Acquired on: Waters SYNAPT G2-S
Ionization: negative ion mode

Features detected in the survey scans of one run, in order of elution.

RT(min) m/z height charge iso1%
11.72 116.974 2.2e2 - -
11.73 218.008 2.2e2 - -
11.78 154.949 3.1e2 - -
11.79 255.233 3.6e2 - -
11.80 82.957 1.9e2 - -
11.82 232.925 1.8e2 - -
11.88 283.263 5.5e2 - -
11.88 218.007 2.0e2 - -
11.89 255.234 2.6e2 - -
11.89 283.267 2.6e2 - -
11.94 172.959 2.0e2 - -
11.94 283.264 7.1e2 - -
11.98 255.235 2.2e2 - -
12.02 255.231 3.3e2 - -
12.02 232.976 1.9e2 - -
12.02 82.957 2.1e2 - -
12.05 172.959 2.2e2 - -
12.10 116.975 2.2e2 - -
12.12 154.951 2.7e2 - -
12.12 283.263 4.4e2 - -
12.12 255.232 2.6e2 - -
12.13 232.924 1.9e2 - -
12.19 232.976 1.9e2 - -
12.25 255.233 2.4e2 - -
12.29 232.925 2.0e2 - -
12.42 116.975 2.0e2 - -
12.43 141.019 3.9e2 - -
12.46 232.923 2.1e2 - -
12.49 232.975 1.9e2 - -
12.52 172.960 2.1e2 - -
12.52 82.957 2.5e2 - -
12.53 232.924 2.0e2 - -
12.54 141.019 2.7e2 - -
12.68 283.262 8.0e2 - -
12.68 255.232 4.3e2 1 27
12.69 141.018 2.7e2 - -
12.70 284.264 2.3e2 - -
12.71 284.267 2.2e2 - -
12.72 178.052 2.8e2 - -
12.83 232.924 2.1e2 - -
12.88 255.232 3.8e2 - -
12.95 141.019 2.8e2 - -
12.99 255.232 3.3e2 - -
12.99 82.957 2.1e2 - -
13.05 154.949 2.8e2 - -
13.06 172.960 2.0e2 - -
13.07 283.262 4.5e2 - -
13.07 116.975 2.0e2 - -
13.14 218.007 2.0e2 - -
13.27 283.264 4.5e2 - -
13.38 154.949 1.9e2 - -
13.39 172.960 2.5e2 - -
13.41 255.233 2.8e2 - -
13.44 172.959 2.0e2 - -
13.48 255.231 2.4e2 - -
13.51 255.233 4.3e2 - -
13.55 232.924 2.1e2 - -
13.55 172.959 2.9e2 - -
13.59 141.019 3.9e2 - -
13.59 255.231 5.1e2 - -
13.61 82.957 2.1e2 - -
13.61 218.007 2.0e2 - -
13.62 116.975 2.0e2 - -
13.63 154.949 2.4e2 - -
13.65 232.925 2.0e2 - -
13.65 172.959 3.0e2 - -
13.66 283.261 3.7e2 - -
13.70 283.264 8.4e2 - -
13.70 255.232 4.3e2 - -
13.72 232.975 2.2e2 - -
13.74 154.949 1.8e2 - -
13.74 223.029 2.3e2 - -
13.78 232.925 2.2e2 - -
13.78 141.019 3.0e2 - -
13.79 154.949 2.9e2 - -
13.88 154.950 1.9e2 - -
13.95 232.977 2.4e2 - -
13.95 283.260 2.7e2 - -
13.96 255.235 2.0e2 - -
13.99 283.263 6.1e2 - -
14.03 255.232 5.8e2 - -
14.06 284.266 2.0e2 - -
14.06 116.975 1.9e2 - -
14.08 255.234 4.2e2 - -
14.16 201.027 2.7e2 - -
14.19 154.950 1.9e2 - -
14.23 172.959 3.4e2 - -
14.24 201.027 2.6e2 - -
14.26 232.926 2.0e2 - -
14.33 172.960 2.3e2 - -
14.38 255.233 2.3e2 - -
14.39 82.957 1.9e2 - -
14.41 59.017 2.1e2 - -
14.42 141.019 4.5e2 - -
14.44 283.265 4.7e2 - -
14.45 255.233 3.5e2 - -
14.46 201.027 3.3e2 - -
14.47 283.263 4.6e2 - -
14.49 255.233 3.8e2 - -
14.51 232.924 2.0e2 - -
14.52 218.008 2.8e2 - -
14.54 154.951 1.9e2 - -
14.55 255.231 3.0e2 - -
14.58 283.261 4.6e2 - -
14.63 232.975 2.3e2 - -
14.65 283.262 4.2e2 - -
14.69 232.975 2.2e2 - -
14.72 201.025 2.2e2 - -
14.76 232.924 2.1e2 - -
14.77 141.019 3.0e2 - -
14.81 255.232 3.1e2 - -
14.82 283.263 4.4e2 - -
14.84 154.950 2.8e2 - -
14.86 172.959 2.4e2 - -
14.89 255.233 3.1e2 - -
14.92 232.973 2.4e2 - -
14.94 255.234 2.8e2 - -
14.95 172.959 2.0e2 - -
15.04 255.233 2.5e2 - -
15.05 82.957 1.8e2 - -
15.06 201.027 2.0e2 - -
15.12 141.019 3.6e2 - -
15.14 223.029 2.0e2 - -
15.15 201.027 1.9e2 - -
15.16 154.950 2.3e2 - -
15.17 218.008 2.5e2 - -
15.17 82.957 2.5e2 - -
15.25 283.264 5.0e2 - -
15.29 154.951 2.9e2 - -
15.34 218.007 2.0e2 - -
15.40 82.957 3.2e2 - -
15.47 116.975 2.3e2 - -
15.54 154.949 2.4e2 - -
15.57 255.232 2.6e2 - -
15.58 116.975 1.9e2 - -
15.60 283.263 4.2e2 - -
15.63 223.028 2.1e2 - -
15.64 154.951 2.0e2 - -
15.64 59.016 2.0e2 - -
15.71 232.924 2.0e2 - -
15.82 255.232 3.3e2 - -
15.84 172.959 2.0e2 - -
15.84 116.976 2.7e2 - -
15.84 232.924 1.8e2 - -
15.86 154.950 2.5e2 - -
15.86 141.020 3.8e2 - -
15.86 218.006 2.2e2 - -
15.91 172.960 2.7e2 - -
15.91 283.261 3.5e2 - -
15.91 59.016 2.0e2 - -
15.94 154.949 2.3e2 - -
15.96 232.924 1.8e2 - -
16.02 82.957 1.9e2 - -
16.02 141.019 4.3e2 - -
16.03 255.231 3.3e2 - -
16.03 232.975 3.2e2 - -
16.04 218.006 1.9e2 - -
16.06 116.975 2.3e2 - -
16.13 154.949 2.2e2 - -
16.20 172.958 2.5e2 - -
16.25 154.949 2.5e2 - -
16.27 255.232 3.3e2 - -
16.28 82.956 2.2e2 - -
16.35 283.263 5.6e2 1 20
16.37 223.028 2.1e2 - -
16.37 154.950 1.9e2 - -
16.40 255.234 2.4e2 - -
16.40 218.008 1.9e2 - -
16.44 255.230 2.2e2 - -
16.44 217.003 1.6e3 - -
16.45 172.960 2.2e2 - -
16.46 255.234 2.4e2 - -
16.49 141.019 3.3e2 - -
16.52 172.959 1.9e2 - -
16.52 283.264 4.4e2 - -
16.56 255.233 2.8e2 - -
16.62 255.233 2.9e2 - -
16.65 82.957 2.0e2 - -
16.65 232.925 2.2e2 - -
16.74 232.976 2.1e2 - -
16.79 154.950 2.1e2 - -
16.92 82.957 2.0e2 - -
17.00 255.233 4.0e2 - -
17.01 284.268 1.8e2 - -
17.04 154.949 2.4e2 - -
17.07 232.977 1.9e2 - -
17.09 172.959 2.1e2 - -
17.10 116.976 2.0e2 - -
17.12 172.961 2.3e2 - -
17.13 59.017 2.2e2 - -
17.15 141.020 3.5e2 - -
17.16 255.233 3.1e2 - -
17.20 154.950 2.2e2 - -
17.26 255.235 2.5e2 - -
17.26 232.925 2.3e2 - -
17.29 59.017 2.6e2 - -
17.35 172.962 2.3e2 - -
17.35 255.233 3.8e2 - -
17.40 283.263 5.2e2 - -
17.40 255.231 2.8e2 - -
